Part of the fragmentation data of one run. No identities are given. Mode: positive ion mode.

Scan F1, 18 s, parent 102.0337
strong (>30%): 79.0179 88.0230

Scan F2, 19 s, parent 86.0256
strong (>30%): 79.0179
medium (5-30%): 84.0150

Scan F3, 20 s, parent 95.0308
strong (>30%): 79.0179 88.0231
medium (5-30%): 75.0098 84.0151 88.9909 93.0201
weak (<5%): 76.9280

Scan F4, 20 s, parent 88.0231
strong (>30%): 79.0179 88.0231
medium (5-30%): 77.0129 81.0143
weak (<5%): 77.0171

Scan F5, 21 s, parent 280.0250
strong (>30%): 229.0143 247.0247
medium (5-30%): 200.9829 211.0036 257.0089

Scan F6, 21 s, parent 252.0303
strong (>30%): 229.0144 247.0248
medium (5-30%): 172.9519 200.9830 211.0037
weak (<5%): 154.9413 218.9938

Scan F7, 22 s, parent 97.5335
strong (>30%): 79.0179 88.0231

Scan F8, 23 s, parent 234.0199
strong (>30%): 229.0142
medium (5-30%): 154.9412 172.9518 182.9724 184.9881 200.9829 211.0035 218.9937
weak (<5%): 136.9306 186.9673

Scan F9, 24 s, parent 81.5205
strong (>30%): 79.0179

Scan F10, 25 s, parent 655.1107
strong (>30%): 337.0112 365.0427 383.0532
medium (5-30%): 200.9828 229.0142 247.0246 280.9487 290.9692 308.9798 319.0007 326.9905 347.0315 355.0221 501.0711

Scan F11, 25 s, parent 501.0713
strong (>30%): 229.0142 308.9798 337.0113 365.0428 383.0533
medium (5-30%): 98.9839 200.9829 247.0246 252.9178 262.9383 280.9488 290.9694 319.0007 355.0221

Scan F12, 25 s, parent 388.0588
strong (>30%): 200.9829 229.0143 247.0247 280.9489 308.9799 337.0114 365.0429 383.0534
medium (5-30%): 252.9178 262.9384 290.9694 319.0008 326.9907 355.0222

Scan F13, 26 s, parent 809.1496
strong (>30%): 337.0114 365.0429 383.0534 501.0714
medium (5-30%): 229.0143 247.0247 280.9489 290.9693 308.9799 319.0008 326.9906 347.0315 355.0222 519.0817

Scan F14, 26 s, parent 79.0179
strong (>30%): 76.5153 79.0178

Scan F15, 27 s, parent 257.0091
strong (>30%): 229.0144 247.0248
medium (5-30%): 172.9520 200.9830 211.0036 257.0091
weak (<5%): 218.9937

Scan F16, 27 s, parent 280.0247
strong (>30%): 229.0144 247.0248
medium (5-30%): 200.9830 211.0036 257.0091
weak (<5%): 172.9519

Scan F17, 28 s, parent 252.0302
strong (>30%): 229.0144 247.0249
medium (5-30%): 172.9520 200.9831 211.0037 218.9939

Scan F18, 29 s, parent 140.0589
strong (>30%): 98.0305
medium (5-30%): 89.0252 98.9839 107.0357 111.0382 133.0169

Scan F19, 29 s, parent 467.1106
strong (>30%): 313.0711
medium (5-30%): 229.0143 247.0247 285.0400 331.0819
weak (<5%): 177.0430

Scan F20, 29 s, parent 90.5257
strong (>30%): 79.0179 88.0231

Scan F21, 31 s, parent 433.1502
strong (>30%): 313.0712
medium (5-30%): 229.0145 247.0248 285.0402 331.0821

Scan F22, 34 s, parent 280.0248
strong (>30%): 229.0145 247.0249
medium (5-30%): 200.9832 211.0036 257.0092 275.0196
weak (<5%): 172.9520 218.9939

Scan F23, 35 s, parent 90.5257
strong (>30%): 79.0179 88.0230

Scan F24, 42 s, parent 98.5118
strong (>30%): 87.0040
medium (5-30%): 77.9988 90.9476 96.0091

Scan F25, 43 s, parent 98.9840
strong (>30%): 98.9840
medium (5-30%): 87.0040
weak (<5%): 77.9987 79.0177 88.0041 90.9476 96.0093

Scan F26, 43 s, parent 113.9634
strong (>30%): 90.9476 91.0572 113.9635
medium (5-30%): 86.0600 108.9581
weak (<5%): 79.0543 91.0012

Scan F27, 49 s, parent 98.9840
strong (>30%): 98.9840
medium (5-30%): 87.0040
weak (<5%): 77.9988 79.0179 88.0041 88.0230 90.9475 96.0090

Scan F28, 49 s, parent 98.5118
strong (>30%): 87.0040
medium (5-30%): 77.9988 90.9475 96.0091

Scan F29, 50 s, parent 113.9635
strong (>30%): 90.9476 91.0572 113.9635
medium (5-30%): 86.0599 108.9581

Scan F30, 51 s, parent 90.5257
strong (>30%): 79.0179 88.0231
medium (5-30%): 88.0039

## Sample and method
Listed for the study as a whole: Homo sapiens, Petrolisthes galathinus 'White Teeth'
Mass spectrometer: Q Exactive
Method: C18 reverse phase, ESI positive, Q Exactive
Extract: methanol-water (1:1)
Project: phase2 1000 teeth
